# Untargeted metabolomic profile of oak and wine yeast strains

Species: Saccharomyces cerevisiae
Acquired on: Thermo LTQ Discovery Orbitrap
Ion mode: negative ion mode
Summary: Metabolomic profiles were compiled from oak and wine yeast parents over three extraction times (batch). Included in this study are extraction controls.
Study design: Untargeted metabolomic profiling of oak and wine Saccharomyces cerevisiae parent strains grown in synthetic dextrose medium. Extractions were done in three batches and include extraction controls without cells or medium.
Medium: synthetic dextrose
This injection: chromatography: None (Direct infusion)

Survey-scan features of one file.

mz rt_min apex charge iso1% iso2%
72.828 0.56 6.8e4 - - -
163.805 0.56 6.4e4 - - -
163.789 0.56 6.2e4 - - -
356.958 0.56 3.2e4 - - -
655.448 0.57 4.1e5 - - -
655.250 0.57 3.7e5 - - -
195.597 0.57 4.3e4 - - -
87.278 0.57 2.4e4 - - -
655.281 0.58 3.8e5 - - -
655.377 0.58 3.4e5 3 64 -
326.623 0.58 2.1e5 - - -
654.918 0.58 7.6e4 - - -
163.743 0.58 5.9e4 - - -
655.509 0.59 3.9e5 - - -
655.627 0.59 1.8e5 - - -
655.938 0.59 9.5e4 - - -
163.906 0.59 8.5e4 - - -
326.643 0.59 8.2e4 - - -
163.901 0.59 6.8e4 - - -
72.857 0.59 4.1e4 - - -
326.663 0.59 3.1e4 - - -
163.859 0.59 1.2e5 - - -
163.862 0.60 1.2e5 - - -
72.869 0.60 3.9e4 - - -
655.148 0.61 3.0e5 - - -
163.801 0.61 1.1e5 - - -
163.792 0.61 8.4e4 - - -
72.797 0.61 7.0e4 - - -
654.769 0.61 5.0e4 - - -
195.582 0.61 3.1e4 - - -
655.197 0.62 4.0e5 3 109 -
655.818 0.62 8.6e4 - - -
654.785 0.62 7.5e4 - - -
163.811 0.62 6.3e4 - - -
655.565 0.63 3.4e5 - - -
326.588 0.63 1.6e5 - - -
72.843 0.63 6.9e4 - - -
163.953 0.63 4.3e4 - - -
655.606 0.63 3.4e5 - - -
163.893 0.63 1.1e5 - - -
163.884 0.63 5.4e4 - - -
655.637 0.64 3.2e5 - - -
72.863 0.64 3.4e4 - - -
137.028 0.64 2.9e4 - - -
655.550 0.65 4.3e5 - - -
326.598 0.65 2.0e5 - - -
656.276 0.65 5.9e4 - - -
785.506 0.65 4.9e4 - - -
326.557 0.65 3.2e4 - - -
357.001 0.65 2.9e4 - - -
163.764 0.66 9.6e4 - - -
326.576 0.66 5.5e4 - - -
72.767 0.66 4.0e4 - - -
73.030 0.66 3.4e4 - - -
143.035 0.66 3.0e4 - - -
655.312 0.67 5.2e5 - - -
655.070 0.67 2.7e5 - - -
72.811 0.67 1.0e5 - - -
163.747 0.67 5.0e4 - - -
656.155 0.68 1.1e5 - - -
655.231 0.69 3.7e5 - - -
655.435 0.69 3.7e5 - - -
485.918 0.69 4.8e4 - - -
699.716 0.69 3.8e4 - - -
655.136 0.71 2.9e5 - - -
655.107 0.72 2.1e5 - - -
655.021 0.72 1.7e5 - - -
654.889 0.72 1.0e5 - - -
